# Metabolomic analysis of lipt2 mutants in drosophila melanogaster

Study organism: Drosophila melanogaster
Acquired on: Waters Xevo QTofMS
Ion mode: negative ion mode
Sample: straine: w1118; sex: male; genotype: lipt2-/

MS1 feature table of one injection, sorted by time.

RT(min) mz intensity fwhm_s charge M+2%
7.98 177.036 6.1e0 7 - -
7.99 202.088 1.4e1 7 - -
7.99 100.933 1.4e1 5 - -
7.99 191.019 7.7e0 8 - -
7.99 224.979 5.1e0 7 - -
8.00 108.900 2.5e1 13 - -
8.00 117.051 3.9e0 4 - -
8.00 280.016 3.0e0 4 - -
8.01 99.044 1.1e1 8 - -
8.01 92.931 5.8e0 8 - -
8.03 112.987 2.1e1 13 - -
8.03 116.974 1.5e1 15 - -
8.03 358.915 3.0e0 6 - -
8.03 170.081 2.0e0 7 - -
8.04 324.912 4.1e0 5 - -
8.04 109.036 3.0e0 6 - -
8.05 74.942 9.1e0 8 - -
8.05 101.023 9.1e0 15 - -
8.05 264.993 9.1e0 3 - -
8.06 110.901 1.7e1 7 - -
8.06 134.943 1.6e1 14 - -
8.06 89.023 1.5e1 15 - -
8.06 92.927 8.1e0 11 - -
8.06 170.832 5.1e0 7 - -
8.07 118.928 1.8e1 10 - -
8.07 89.025 1.5e1 20 - -
8.07 112.038 7.9e0 6 - -
8.07 350.036 7.1e0 10 - -
8.07 280.025 6.1e0 4 - -
8.08 142.021 1.7e1 18 - -
8.08 199.804 1.1e1 9 - -
8.10 195.813 1.4e1 6 - -
8.10 350.043 7.1e0 8 - -
8.11 181.068 2.2e1 6 - -
8.11 197.811 2.1e1 6 - -
8.11 108.904 1.9e1 11 - -
8.11 202.978 1.4e1 7 - -
8.12 119.036 2.3e1 7 - -
8.12 191.022 8.4e0 10 - -
8.12 320.998 2.0e0 6 - -
8.13 200.096 1.7e1 5 - -
8.13 190.048 1.3e1 6 - -
8.13 282.125 1.1e1 8 - -
8.13 112.890 4.1e0 9 - -
8.14 132.947 2.8e1 4 - -
8.17 112.043 7.1e0 3 - -
8.17 320.998 2.0e0 6 - -
8.18 157.992 2.1e1 5 - -
8.18 118.971 7.4e0 14 - -
8.18 121.027 6.1e0 8 - -
8.18 68.050 3.0e0 8 - -
8.19 128.962 2.7e1 11 - -
8.19 202.093 1.2e1 11 - -
8.19 199.809 1.1e1 6 - -
8.20 134.946 1.3e1 6 - -
8.20 208.092 8.1e0 7 - -
8.20 116.926 5.1e0 5 - -
8.21 170.048 9.1e0 4 - -
8.21 218.005 4.5e0 17 - -
8.22 133.015 7.1e0 7 - -
8.22 94.921 5.1e0 6 - -
8.25 85.030 2.3e1 17 - -
8.25 125.057 1.7e1 9 - -
8.25 200.093 1.6e1 9 - -
8.25 130.026 1.3e1 4 - -
8.25 678.923 9.1e0 6 - -
8.25 172.834 7.1e0 5 - -
8.25 74.939 7.1e0 10 - -
8.25 136.941 2.0e0 4 - -
8.26 92.926 9.1e0 8 - -
8.26 700.970 6.4e0 2 - -
8.27 587.036 1.3e1 6 - -
8.27 130.946 1.1e1 7 - -
8.27 60.020 6.1e0 7 - -
8.27 103.006 4.1e0 6 - -
8.28 73.032 2.0e0 4 - -
8.29 110.898 1.9e1 51 - -
8.29 128.002 4.1e0 5 - -
8.29 99.005 2.0e0 6 - -
8.31 108.901 1.9e1 9 - -
8.31 143.025 5.5e0 7 - -
8.32 294.111 5.5e0 6 - -
8.32 101.028 5.1e0 9 - -
8.32 100.035 3.9e0 4 - -
8.33 280.136 2.4e1 8 - -
8.33 282.133 8.1e0 4 - -
8.33 172.096 5.1e0 8 - -
8.34 157.996 2.4e1 11 - -
8.34 87.048 1.2e1 6 - -
8.34 60.016 8.7e0 6 - -
8.35 113.031 4.1e0 9 - -
8.35 209.011 3.0e0 3 - -
8.35 135.048 3.0e0 6 - -
8.36 89.022 1.1e1 3 - -
8.36 134.946 1.0e1 6 - -
8.36 205.037 9.5e0 6 - -
8.36 114.997 4.1e0 7 - -
8.36 116.893 2.5e0 6 - -
8.38 628.059 2.2e1 5 - -
8.38 197.812 1.3e1 6 - -
8.40 238.999 9.1e0 8 - -
8.41 157.990 2.6e1 6 - -
8.42 89.026 1.2e1 6 - -
8.42 74.940 1.1e1 12 - -
8.42 113.025 4.1e0 5 - -
8.42 188.089 3.0e0 8 - -
8.43 118.927 2.0e1 6 - -
8.43 195.806 1.3e1 8 - -
8.45 118.930 2.1e1 16 - -
8.45 202.094 1.1e1 6 - -
8.46 128.957 2.6e1 10 - -
8.46 120.927 7.1e0 13 - -
8.46 131.035 4.6e0 4 - -
8.47 217.052 1.5e1 6 - -
8.47 96.960 1.3e1 9 - -
8.47 170.047 1.0e1 6 - -
8.47 192.959 5.7e0 8 - -
8.48 201.025 8.7e0 8 - -
8.48 184.058 8.1e0 6 - -
8.49 199.808 5.1e0 5 - -
8.50 128.956 2.5e1 7 - -
8.50 195.812 1.4e1 5 - -
8.50 402.994 1.2e1 11 - -
8.52 87.044 1.8e1 11 - -
8.52 100.933 1.3e1 10 - -
8.52 104.952 9.1e0 6 - -
8.53 89.023 1.8e1 11 - -
8.53 352.953 1.2e1 6 - -
8.53 94.927 9.1e0 6 - -
8.53 197.031 4.1e0 8 - -
8.54 116.973 2.2e1 27 - -
8.55 142.019 2.0e1 15 - -
8.55 102.956 1.2e1 16 - -
8.55 60.056 2.0e0 6 - -
8.56 202.988 1.8e1 12 - -
8.56 240.950 4.1e0 5 - -
8.57 130.944 1.9e1 4 - -
8.59 172.834 6.1e0 5 - -
8.59 126.057 5.1e0 5 - -
8.59 117.018 5.0e0 4 - -
8.60 197.806 1.2e1 3 - -
8.60 184.064 8.1e0 4 - -
8.60 117.059 2.0e0 4 - -
8.61 130.948 1.7e1 3 - -
8.61 144.972 1.1e1 20 - -
8.61 118.969 1.1e1 12 - -
8.61 96.962 8.1e0 4 - -
8.61 205.044 6.1e0 7 - -
8.61 228.158 5.1e0 8 - -
8.61 116.928 4.9e0 10 - -
8.61 104.961 4.1e0 7 - -
8.62 118.927 1.8e1 6 - -
8.62 210.961 3.0e0 3 - -
8.63 159.990 5.1e0 7 - -
8.63 101.021 4.1e0 6 - -
8.64 219.048 8.1e0 3 - -
8.64 147.063 6.3e0 8 - -
8.64 193.059 3.0e0 4 - -
8.64 159.302 1.2e0 6 - -
8.66 336.969 5.6e0 6 - -
8.67 69.035 9.1e0 4 - -
8.68 780.029 1.8e1 4 - -
8.68 134.944 1.4e1 21 - -
8.68 179.059 3.0e0 6 - -
8.69 248.020 2.1e1 10 - -
8.69 212.094 9.2e0 10 - -
8.69 112.895 6.1e0 20 - -
8.70 114.055 5.1e0 7 - -
8.71 129.020 2.1e1 15 - -
8.71 157.991 2.1e1 12 - -
8.71 148.948 5.1e0 5 - -
8.71 99.042 4.0e0 8 - -
8.73 85.030 1.2e1 8 - -
8.73 195.812 9.4e0 6 - -
8.73 224.982 6.1e0 3 - -
8.73 137.034 3.0e0 8 - -
8.73 120.040 2.0e0 5 - -
8.73 299.020 2.0e0 6 - -
8.74 117.016 9.1e0 8 - -
8.76 202.989 1.9e1 11 - -
8.76 188.975 2.0e0 6 - -
8.77 143.033 1.1e1 6 - -
8.77 112.036 3.0e0 7 - -
8.78 202.089 1.0e1 7 - -
8.78 103.039 4.1e0 6 - -
8.80 201.084 5.5e0 9 - -
8.81 101.023 5.1e0 8 - -
8.81 73.027 3.0e0 7 - -
8.82 120.929 8.1e0 21 - -
8.82 160.002 3.0e0 6 - -
8.83 200.099 1.9e1 11 - -
8.83 109.045 4.1e0 5 - -
8.83 114.020 3.0e0 11 - -
8.84 284.997 2.7e1 4 - -
8.84 203.051 8.2e0 4 - -
8.84 322.955 6.9e0 6 - -
8.84 104.953 6.1e0 4 - -
8.84 101.933 2.0e0 6 - -
8.85 195.037 1.5e1 4 - -
8.85 158.302 3.0e0 5 - -
